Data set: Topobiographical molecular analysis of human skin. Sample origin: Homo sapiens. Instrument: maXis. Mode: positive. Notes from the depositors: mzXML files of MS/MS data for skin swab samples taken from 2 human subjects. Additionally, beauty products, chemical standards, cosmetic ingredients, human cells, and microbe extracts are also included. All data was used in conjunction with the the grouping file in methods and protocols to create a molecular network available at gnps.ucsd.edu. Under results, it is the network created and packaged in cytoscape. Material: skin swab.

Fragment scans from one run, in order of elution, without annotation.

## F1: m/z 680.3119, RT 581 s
<pre>
365.136 100
337.105 39
366.139 23
338.107 9
367.144 4
</pre>

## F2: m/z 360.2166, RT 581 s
<pre>
163.075 100
105.034 30
164.079 12
192.945 5
158.966 3
</pre>

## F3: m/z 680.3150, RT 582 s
<pre>
365.135 100
337.103 44
366.138 39
338.104 12
367.153 9
327.072 3
580.437 3
</pre>

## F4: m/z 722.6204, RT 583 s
<pre>
381.107 100
283.263 94
365.133 83
720.232 75
173.154 66
175.131 64
720.642 62
720.545 58
231.204 53
576.511 53
715.043 49
283.302 47
422.084 47
543.887 47
327.747 45
349.256 45
720.697 45
115.109 43
</pre>

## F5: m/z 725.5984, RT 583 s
<pre>
723.053 100
722.552 81
723.553 56
724.056 24
173.152 24
117.089 18
723.179 18
714.542 17
337.105 17
365.136 17
383.102 13
382.113 13
427.309 13
175.131 13
269.724 13
717.540 12
115.112 12
383.176 11
</pre>

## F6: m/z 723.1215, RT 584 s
<pre>
173.154 100
721.315 51
714.035 48
115.113 39
381.117 39
427.310 31
721.520 28
231.199 26
720.212 25
721.560 24
283.262 24
601.423 22
233.176 21
602.436 21
715.037 20
714.848 19
721.480 19
261.912 19
</pre>

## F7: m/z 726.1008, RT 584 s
<pre>
723.050 100
722.551 84
723.555 62
724.047 33
173.153 23
723.849 11
270.725 10
159.142 9
337.104 8
174.156 8
449.357 8
117.093 8
241.204 8
413.194 8
722.748 8
161.145 7
269.734 7
338.115 7
</pre>

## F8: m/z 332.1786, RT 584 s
<pre>
149.060 100
105.034 22
150.062 19
106.038 11
151.070 6
184.893 3
127.113 3
249.111 3
</pre>

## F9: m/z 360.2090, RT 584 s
<pre>
163.075 100
105.034 27
164.079 10
106.037 5
</pre>

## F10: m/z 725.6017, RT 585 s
<pre>
723.051 100
722.551 80
723.552 51
173.154 21
724.057 18
117.092 15
115.113 15
231.193 12
714.535 8
721.856 7
719.859 7
233.171 6
722.326 6
269.731 6
659.470 6
677.474 6
713.822 6
722.898 6
</pre>

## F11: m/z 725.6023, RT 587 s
<pre>
723.054 100
722.551 93
723.554 45
724.057 18
173.154 12
714.533 11
337.100 7
715.030 6
115.112 6
174.156 5
721.861 4
714.047 4
145.123 4
381.108 4
231.196 3
233.177 3
723.183 3
717.011 3
</pre>

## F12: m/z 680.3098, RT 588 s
<pre>
365.135 100
337.105 42
366.139 21
338.108 6
367.144 4
495.268 4
339.108 4
663.459 3
</pre>

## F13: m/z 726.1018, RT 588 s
<pre>
723.053 100
723.557 48
722.550 34
724.060 25
173.154 18
231.195 16
115.113 14
715.028 12
381.108 9
723.637 7
722.936 7
724.566 6
714.535 6
716.506 6
302.212 6
724.221 6
337.097 6
306.890 5
</pre>

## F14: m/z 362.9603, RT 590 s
<pre>
163.075 100
164.081 32
158.967 18
105.035 17
226.950 14
165.077 14
106.039 13
149.027 12
243.096 12
268.231 11
145.967 11
151.092 11
288.115 11
208.894 10
221.114 10
250.047 10
</pre>

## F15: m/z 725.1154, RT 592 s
<pre>
723.053 100
722.555 60
723.552 40
173.153 16
115.112 14
243.948 9
464.904 9
381.111 8
503.353 7
721.557 7
715.038 6
356.772 6
721.883 6
723.172 6
717.031 6
422.362 6
592.746 6
256.203 5
</pre>

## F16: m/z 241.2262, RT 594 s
<pre>
140.143 100
239.086 87
164.078 83
137.967 77
161.966 77
174.934 77
217.959 77
163.075 63
</pre>

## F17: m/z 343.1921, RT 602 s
<pre>
163.092 100
105.044 43
164.096 15
259.940 10
157.015 9
106.044 9
91.034 8
161.007 8
261.883 8
309.247 8
320.876 8
150.082 8
252.100 8
254.905 8
226.966 7
237.064 7
341.268 7
85.921 6
</pre>
